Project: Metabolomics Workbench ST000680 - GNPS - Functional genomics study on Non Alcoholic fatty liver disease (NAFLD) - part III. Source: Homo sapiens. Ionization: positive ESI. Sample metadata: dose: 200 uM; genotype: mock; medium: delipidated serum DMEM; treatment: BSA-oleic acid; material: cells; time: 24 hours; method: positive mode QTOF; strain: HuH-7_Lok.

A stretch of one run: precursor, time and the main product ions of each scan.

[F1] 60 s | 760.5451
184.0722 Th, 10.81 / 304.2997 Th, 100.00 / 318.3014 Th, 6.54 / 575.4964 Th, 3.96

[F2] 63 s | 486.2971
88.1125 Th, 3.99 / 149.0218 Th, 6.11 / 235.0971 Th, 14.09 / 383.1113 Th, 66.41 / 401.1268 Th, 3.70 / 469.1846 Th, 100.00 / 469.3680 Th, 4.45

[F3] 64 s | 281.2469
57.0722 Th, 4.18 / 121.0282 Th, 4.40 / 122.0322 Th, 3.70 / 123.0335 Th, 4.62 / 149.0221 Th, 64.36 / 150.0260 Th, 94.19 / 151.0278 Th, 100.00 / 205.0928 Th, 3.74 / 206.0909 Th, 9.22 / 207.0915 Th, 17.20 / 263.2397 Th, 6.93 / 281.2427 Th, 16.88

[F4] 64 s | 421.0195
146.9781 Th, 0.71 / 221.0543 Th, 0.87 / 231.0057 Th, 0.89 / 316.9398 Th, 1.04 / 321.1404 Th, 3.65 / 321.1512 Th, 1.74 / 338.9683 Th, 1.79 / 361.1706 Th, 2.21 / 404.1603 Th, 0.78 / 421.0222 Th, 100.00

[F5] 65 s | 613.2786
301.1409 Th, 17.35 / 335.1241 Th, 100.00 / 613.2787 Th, 21.06

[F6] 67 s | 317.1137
57.0727 Th, 0.64 / 69.0688 Th, 0.71 / 72.0909 Th, 0.68 / 81.0687 Th, 0.77 / 83.0872 Th, 0.65 / 97.1028 Th, 0.71 / 133.0977 Th, 0.62 / 135.1130 Th, 0.62 / 142.1452 Th, 0.85 / 146.0776 Th, 0.65 / 155.1469 Th, 1.45 / 194.1636 Th, 1.00 / 236.2468 Th, 1.44 / 246.2276 Th, 2.54 / 256.9653 Th, 3.20 / 264.2416 Th, 2.74 / 280.9337 Th, 0.60 / 281.2462 Th, 4.73 / 282.2516 Th, 19.54 / 299.2155 Th, 1.08 / 299.2598 Th, 1.08 / 300.2147 Th, 1.08 / 300.2637 Th, 10.88 / 317.1157 Th, 100.00

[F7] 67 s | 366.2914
88.1129 Th, 33.67 / 91.0553 Th, 4.44 / 238.2524 Th, 9.23 / 240.2723 Th, 1.28 / 265.1447 Th, 1.14 / 274.2278 Th, 3.07 / 279.0923 Th, 1.48 / 330.3146 Th, 23.14 / 331.2637 Th, 1.72 / 348.2890 Th, 2.82 / 349.2742 Th, 3.01 / 366.2914 Th, 100.00

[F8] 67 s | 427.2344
59.0629 Th, 19.04 / 133.0842 Th, 0.63 / 149.0171 Th, 0.89 / 179.1059 Th, 0.98 / 221.1205 Th, 1.09 / 262.9764 Th, 2.08 / 273.0493 Th, 0.91 / 298.0482 Th, 0.95 / 315.1766 Th, 2.11 / 329.1121 Th, 0.66 / 367.1598 Th, 0.70 / 385.1798 Th, 2.34 / 391.3142 Th, 1.81 / 409.2858 Th, 1.11 / 427.2347 Th, 100.00

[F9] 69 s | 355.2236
57.0728 Th, 1.65 / 59.0637 Th, 1.28 / 83.0875 Th, 0.67 / 88.1116 Th, 3.71 / 88.1207 Th, 0.69 / 89.1208 Th, 2.00 / 98.9846 Th, 1.99 / 101.0983 Th, 2.87 / 107.0835 Th, 0.76 / 119.0887 Th, 1.11 / 123.0780 Th, 0.82 / 143.0061 Th, 1.43 / 143.0178 Th, 0.88 / 149.0189 Th, 2.03 / 152.1019 Th, 0.68 / 165.0664 Th, 1.19 / 197.1228 Th, 1.04 / 199.0712 Th, 20.72 / 212.0926 Th, 1.07 / 255.1329 Th, 10.99 / 279.1639 Th, 1.23 / 294.9282 Th, 1.27 / 294.9755 Th, 0.95 / 299.1642 Th, 7.34 / 337.2109 Th, 1.35 / 337.2628 Th, 0.68 / 338.1875 Th, 2.04 / 338.2264 Th, 1.02 / 338.2900 Th, 1.70 / 355.2227 Th, 100.00

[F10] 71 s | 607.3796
59.0645 Th, 0.91 / 184.0771 Th, 1.35 / 313.3177 Th, 1.05 / 313.3364 Th, 0.63 / 329.2085 Th, 14.69 / 329.2433 Th, 0.65 / 443.1196 Th, 0.75 / 510.4111 Th, 1.35 / 527.4317 Th, 4.28 / 547.1622 Th, 0.56 / 547.2149 Th, 3.81 / 547.2580 Th, 2.51 / 607.3817 Th, 100.00

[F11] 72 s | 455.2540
59.0623 Th, 44.78 / 119.0822 Th, 2.07 / 177.1346 Th, 1.38 / 395.2144 Th, 2.06 / 414.2668 Th, 3.23 / 437.3503 Th, 1.73 / 438.3525 Th, 7.29 / 455.2528 Th, 100.00

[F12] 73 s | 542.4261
89.0593 Th, 2.01 / 133.0838 Th, 2.73 / 146.9822 Th, 1.52 / 147.1098 Th, 1.67 / 229.2156 Th, 2.44 / 245.2083 Th, 2.65 / 247.2290 Th, 4.60 / 264.2522 Th, 4.07 / 273.2469 Th, 1.49 / 337.0249 Th, 2.69 / 371.2236 Th, 7.64 / 391.3217 Th, 1.32 / 483.2464 Th, 5.89 / 525.1760 Th, 43.82 / 525.3997 Th, 8.58 / 542.4207 Th, 100.00
